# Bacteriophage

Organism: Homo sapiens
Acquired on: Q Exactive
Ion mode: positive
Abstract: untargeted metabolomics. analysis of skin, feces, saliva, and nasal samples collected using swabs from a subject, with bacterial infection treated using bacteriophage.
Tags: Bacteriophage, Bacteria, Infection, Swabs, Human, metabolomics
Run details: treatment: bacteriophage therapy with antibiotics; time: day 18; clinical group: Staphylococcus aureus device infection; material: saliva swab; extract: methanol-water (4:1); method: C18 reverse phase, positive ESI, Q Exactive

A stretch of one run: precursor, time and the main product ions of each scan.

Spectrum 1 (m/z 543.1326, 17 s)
DOMINANT (50-100%) at m/z 212.8522 543.1327.
MAJOR (20-50%) at m/z 196.8779 381.0802.
MINOR (5-20%) at m/z 112.8957 114.8930 214.8498 352.7563.
TRACE (0-5%) at m/z 234.8343 370.7657.

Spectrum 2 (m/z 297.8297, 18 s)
DOMINANT (50-100%) at m/z 196.8781 212.8522.
MINOR (5-20%) at m/z 112.8957 136.0618 193.1087 239.1142.
TRACE (0-5%) at m/z 118.0862 139.9150 166.0975 178.0981.

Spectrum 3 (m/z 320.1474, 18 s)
DOMINANT (50-100%) at m/z 114.8931 320.1464.
MAJOR (20-50%) at m/z 112.8960.
MINOR (5-20%) at m/z 119.9247 139.9145 157.1752 201.9353 220.8961 236.8719 296.8809.

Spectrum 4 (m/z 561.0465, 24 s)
DOMINANT (50-100%) at m/z 198.9852 301.0180 343.0273.
MAJOR (20-50%) at m/z 240.9960 283.0067 463.0682.
MINOR (5-20%) at m/z 180.9746 195.1132 216.9953 403.0482.

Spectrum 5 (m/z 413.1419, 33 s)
DOMINANT (50-100%) at m/z 413.1420.
MINOR (5-20%) at m/z 70.0656 249.1709 250.0809 251.0902.

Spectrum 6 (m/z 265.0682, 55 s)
DOMINANT (50-100%) at m/z 265.0691.
TRACE (0-5%) at m/z 104.9605.

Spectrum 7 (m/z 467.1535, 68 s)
DOMINANT (50-100%) at m/z 305.1569 467.1519.
MINOR (5-20%) at m/z 70.0655 173.0131 183.0034 203.2110 213.1232 254.1618 305.1024.

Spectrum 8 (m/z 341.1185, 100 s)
DOMINANT (50-100%) at m/z 341.1187.
TRACE (0-5%) at m/z 151.0335 239.0882 271.7854 321.8153.

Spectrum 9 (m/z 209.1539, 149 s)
DOMINANT (50-100%) at m/z 71.0495 123.0805 133.1013 151.1119 209.1508.
MAJOR (20-50%) at m/z 99.0441 107.0856 149.0962 173.1327 191.1431.

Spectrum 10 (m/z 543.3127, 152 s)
DOMINANT (50-100%) at m/z 497.2268.
MAJOR (20-50%) at m/z 207.0544 233.0699 251.0802 277.0963.
MINOR (5-20%) at m/z 163.0282 189.0440 303.1111 321.1225 453.2004.

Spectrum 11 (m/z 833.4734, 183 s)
DOMINANT (50-100%) at m/z 833.4719.
MINOR (5-20%) at m/z 70.0655 79.0548 81.0337 81.0700 93.0707 95.0855 131.0860 223.8521 792.6511.

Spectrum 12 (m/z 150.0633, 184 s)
DOMINANT (50-100%) at m/z 106.0367 150.0629.
MAJOR (20-50%) at m/z 105.0335.
TRACE (0-5%) at m/z 96.0523.

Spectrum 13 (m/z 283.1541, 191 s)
DOMINANT (50-100%) at m/z 89.0599 283.1517.
MAJOR (20-50%) at m/z 99.0442 133.0860 135.1170 163.1120 223.1320 227.1282 265.1430.
MINOR (5-20%) at m/z 95.0856.

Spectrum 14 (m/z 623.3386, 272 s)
DOMINANT (50-100%) at m/z 623.3434.
MAJOR (20-50%) at m/z 334.1492.
MINOR (5-20%) at m/z 81.0331 83.0495 89.0597 125.0967 156.1029 172.0966 222.0857 500.6588.

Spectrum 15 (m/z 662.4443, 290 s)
DOMINANT (50-100%) at m/z 662.4463.
MINOR (5-20%) at m/z 217.1052 261.1313 305.1574 349.1836.
TRACE (0-5%) at m/z 173.0788 358.2968 402.3228 446.3464 468.3307.

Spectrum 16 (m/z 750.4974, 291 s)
DOMINANT (50-100%) at m/z 750.4976.
MAJOR (20-50%) at m/z 163.0283 207.0541 261.1318 305.1577.
MINOR (5-20%) at m/z 89.0599 128.1694 189.0440 217.1059 349.1833.

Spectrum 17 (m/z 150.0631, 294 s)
DOMINANT (50-100%) at m/z 106.0367 150.0629.
MAJOR (20-50%) at m/z 105.0334.
TRACE (0-5%) at m/z 96.0523.

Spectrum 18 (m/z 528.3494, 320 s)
DOMINANT (50-100%) at m/z 528.3543.
MINOR (5-20%) at m/z 71.0861 89.0596 93.0700 95.0856 121.1010 226.2162 227.2015 306.1928 387.2886.

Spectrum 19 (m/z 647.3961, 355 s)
DOMINANT (50-100%) at m/z 98.9843 647.3984.
MINOR (5-20%) at m/z 100.9886 325.1995.
TRACE (0-5%) at m/z 116.9948 447.2195.

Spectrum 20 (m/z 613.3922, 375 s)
DOMINANT (50-100%) at m/z 613.3938.
MINOR (5-20%) at m/z 87.0444 89.0597 133.0859 199.1327 199.1696 200.1367 227.2002 255.2328 464.4235.

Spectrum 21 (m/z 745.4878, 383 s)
DOMINANT (50-100%) at m/z 395.2303.
MINOR (5-20%) at m/z 98.9843 124.9376.
TRACE (0-5%) at m/z 83.0858 255.0736 283.1050.

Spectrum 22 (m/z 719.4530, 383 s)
DOMINANT (50-100%) at m/z 719.4558.
MINOR (5-20%) at m/z 86.0964 98.9841 184.0735 227.2008 255.2334 300.3184 370.7554 395.2265 560.0206.

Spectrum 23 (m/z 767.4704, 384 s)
DOMINANT (50-100%) at m/z 395.2302.
MINOR (5-20%) at m/z 124.9375 227.2012 417.2743.
TRACE (0-5%) at m/z 255.0736 283.1048 767.4684.

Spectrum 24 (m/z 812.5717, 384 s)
DOMINANT (50-100%) at m/z 227.2009.
MAJOR (20-50%) at m/z 243.1594.
MINOR (5-20%) at m/z 89.0598 199.1329 399.2632.
TRACE (0-5%) at m/z 93.0699 109.1012 133.0857 255.2316 310.3106.

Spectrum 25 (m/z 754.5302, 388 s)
DOMINANT (50-100%) at m/z 255.2321.
MAJOR (20-50%) at m/z 201.1120 227.2008.
MINOR (5-20%) at m/z 89.0599 185.1180.
TRACE (0-5%) at m/z 57.0704 95.0855 98.9843 141.0912 405.0710.

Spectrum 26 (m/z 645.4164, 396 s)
DOMINANT (50-100%) at m/z 645.4186.
MAJOR (20-50%) at m/z 98.9843.
MINOR (5-20%) at m/z 275.1092 363.1622.
TRACE (0-5%) at m/z 231.0830 255.2315 319.1373 364.9940 407.1923 587.4075.

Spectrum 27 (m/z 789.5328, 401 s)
DOMINANT (50-100%) at m/z 789.5345.
MAJOR (20-50%) at m/z 98.9842.
MINOR (5-20%) at m/z 184.0733 227.1994 323.8550 390.0653 507.2829.

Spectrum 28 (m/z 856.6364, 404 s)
DOMINANT (50-100%) at m/z 225.1851 227.2008.
MINOR (5-20%) at m/z 243.1960 283.2637.
TRACE (0-5%) at m/z 89.0598 95.0854 163.1482 187.0963 228.2044 241.1803.

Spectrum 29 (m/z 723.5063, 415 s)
DOMINANT (50-100%) at m/z 373.2483.
MAJOR (20-50%) at m/z 198.1854 227.2009.
MINOR (5-20%) at m/z 89.0598 226.2167 228.2043 241.1801 242.1836 254.2483.
TRACE (0-5%) at m/z 133.0857.

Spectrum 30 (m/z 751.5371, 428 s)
DOMINANT (50-100%) at m/z 373.2483 401.2796.
MINOR (5-20%) at m/z 227.2004 228.2047 261.1230.
TRACE (0-5%) at m/z 89.0597 225.1859 269.2116 270.2155.

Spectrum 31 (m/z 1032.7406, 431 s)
DOMINANT (50-100%) at m/z 199.1694 227.2008.
MAJOR (20-50%) at m/z 171.1381.
MINOR (5-20%) at m/z 255.2321.
TRACE (0-5%) at m/z 57.0704 71.0859 85.1014 89.0598 95.0857 133.0860.

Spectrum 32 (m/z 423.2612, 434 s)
DOMINANT (50-100%) at m/z 423.2618.
MAJOR (20-50%) at m/z 124.9377.
MINOR (5-20%) at m/z 98.9844 283.1050.
TRACE (0-5%) at m/z 54.9966 62.0072 100.9887 142.9482 162.9799 180.9898.

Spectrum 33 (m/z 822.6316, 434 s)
DOMINANT (50-100%) at m/z 226.2168.
MAJOR (20-50%) at m/z 198.1851 227.2012 402.3222 446.3474.
MINOR (5-20%) at m/z 255.2319 282.2795 423.2619 490.3775 628.5159.

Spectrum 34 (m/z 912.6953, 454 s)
DOMINANT (50-100%) at m/z 227.2009.
MINOR (5-20%) at m/z 171.1382 228.2044 283.2634 284.2667.
TRACE (0-5%) at m/z 89.0600 199.1698 229.2083 255.2327 271.2296.

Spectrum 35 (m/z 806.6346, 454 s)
DOMINANT (50-100%) at m/z 226.2170 254.2481.
MAJOR (20-50%) at m/z 198.1855.
MINOR (5-20%) at m/z 227.2007 248.7908 255.2328 307.2460 430.3562 576.7053.

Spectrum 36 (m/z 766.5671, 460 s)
DOMINANT (50-100%) at m/z 227.2009.
MINOR (5-20%) at m/z 59.0497 70.9401 89.0421 118.1186 152.1719 283.2638 442.0007 478.3188 568.5413.

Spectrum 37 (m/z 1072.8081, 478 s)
DOMINANT (50-100%) at m/z 227.2008 283.2634.
MAJOR (20-50%) at m/z 255.2321.
MINOR (5-20%) at m/z 89.0598 199.1695 311.2945.
TRACE (0-5%) at m/z 57.0705 71.0860 85.1014 95.0858.

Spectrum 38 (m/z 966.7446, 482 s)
DOMINANT (50-100%) at m/z 227.2010.
MAJOR (20-50%) at m/z 283.2639 309.2802.
MINOR (5-20%) at m/z 60.9398 85.0130 130.9143 255.2332 436.5267.

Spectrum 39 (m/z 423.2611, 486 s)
DOMINANT (50-100%) at m/z 423.2619.
MAJOR (20-50%) at m/z 124.9376.
MINOR (5-20%) at m/z 283.1055.
TRACE (0-5%) at m/z 98.9844 188.0066 250.3045 313.1256 358.9143 408.9906.

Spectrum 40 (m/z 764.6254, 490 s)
DOMINANT (50-100%) at m/z 227.2009 283.2636.
MAJOR (20-50%) at m/z 199.1695 255.2322 311.2949.
TRACE (0-5%) at m/z 57.0704 71.0860 95.0857.

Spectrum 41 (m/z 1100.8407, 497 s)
DOMINANT (50-100%) at m/z 227.2010 311.2951.
MAJOR (20-50%) at m/z 255.2324 283.2637.
MINOR (5-20%) at m/z 57.0704.
TRACE (0-5%) at m/z 71.0860 81.0703 83.0855 89.0600 609.6937.

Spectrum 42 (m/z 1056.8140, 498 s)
DOMINANT (50-100%) at m/z 227.2010 311.2950.
MAJOR (20-50%) at m/z 255.2323 283.2638.
MINOR (5-20%) at m/z 57.0705.
TRACE (0-5%) at m/z 71.0860 85.1015 89.0600 95.0857 133.0860.

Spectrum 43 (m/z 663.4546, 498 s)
DOMINANT (50-100%) at m/z 439.2042 495.2667.
MAJOR (20-50%) at m/z 57.0705 327.0781 383.1416 551.3298.
MINOR (5-20%) at m/z 607.3925.
TRACE (0-5%) at m/z 147.1169 496.2674 663.4533.

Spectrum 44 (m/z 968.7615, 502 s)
DOMINANT (50-100%) at m/z 227.2010 311.2950.
MAJOR (20-50%) at m/z 255.2322 283.2635.
TRACE (0-5%) at m/z 57.0704 71.0860 85.1014 89.0599 95.0859.

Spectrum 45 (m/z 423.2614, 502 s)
DOMINANT (50-100%) at m/z 423.2617.
MAJOR (20-50%) at m/z 124.9377.
MINOR (5-20%) at m/z 283.1051.
TRACE (0-5%) at m/z 55.9552 91.9012 98.9844 142.9481 178.8813 193.0575 195.8882.

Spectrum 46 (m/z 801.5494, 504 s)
DOMINANT (50-100%) at m/z 423.2614.
MINOR (5-20%) at m/z 59.0497 124.9379 128.0259 143.0333 214.9757 279.0189 283.1068 303.6748 306.7364.

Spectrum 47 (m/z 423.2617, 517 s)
DOMINANT (50-100%) at m/z 423.2616.
MAJOR (20-50%) at m/z 124.9377.
MINOR (5-20%) at m/z 283.1048.
TRACE (0-5%) at m/z 130.0590 142.9487 309.9253.

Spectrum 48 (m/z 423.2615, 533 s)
DOMINANT (50-100%) at m/z 423.2614.
MAJOR (20-50%) at m/z 124.9376.
MINOR (5-20%) at m/z 283.1051.
TRACE (0-5%) at m/z 80.8950 142.9483 180.9902 224.1088 272.1032.

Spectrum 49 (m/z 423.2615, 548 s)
DOMINANT (50-100%) at m/z 423.2614.
MAJOR (20-50%) at m/z 124.9376.
MINOR (5-20%) at m/z 283.1053.
TRACE (0-5%) at m/z 84.9897 131.9073 139.0249 142.9482 161.0478 180.9899 250.2481.

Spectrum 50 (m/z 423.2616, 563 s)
DOMINANT (50-100%) at m/z 423.2616.
MAJOR (20-50%) at m/z 124.9376.
MINOR (5-20%) at m/z 283.1049.
TRACE (0-5%) at m/z 64.9778 142.9484 150.0438 174.8540 180.9897 221.0389.

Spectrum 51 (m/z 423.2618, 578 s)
DOMINANT (50-100%) at m/z 423.2614.
MAJOR (20-50%) at m/z 124.9376.
MINOR (5-20%) at m/z 283.1049.
TRACE (0-5%) at m/z 59.9677 79.0603 142.9480 162.9910 180.9892 196.2181.

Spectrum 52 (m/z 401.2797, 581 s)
DOMINANT (50-100%) at m/z 401.2795.
MINOR (5-20%) at m/z 64.9779 189.0403 225.0313 261.1235 366.0000.

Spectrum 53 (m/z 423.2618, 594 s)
DOMINANT (50-100%) at m/z 423.2617.
MAJOR (20-50%) at m/z 124.9377.
MINOR (5-20%) at m/z 283.1054.
TRACE (0-5%) at m/z 54.0206 142.9491 286.9903.

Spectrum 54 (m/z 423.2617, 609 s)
DOMINANT (50-100%) at m/z 423.2616.
MAJOR (20-50%) at m/z 124.9377.
MINOR (5-20%) at m/z 283.1056.
TRACE (0-5%) at m/z 71.8808 142.9481 270.7734 278.0805 377.3852 384.8670.

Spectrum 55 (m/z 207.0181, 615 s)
DOMINANT (50-100%) at m/z 115.9642.
MAJOR (20-50%) at m/z 133.9747.
MINOR (5-20%) at m/z 116.9720 156.9908 165.9911 184.0017.

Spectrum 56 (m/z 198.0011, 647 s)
DOMINANT (50-100%) at m/z 174.9850.
MAJOR (20-50%) at m/z 198.0012.
MINOR (5-20%) at m/z 117.0152.
TRACE (0-5%) at m/z 102.9143.
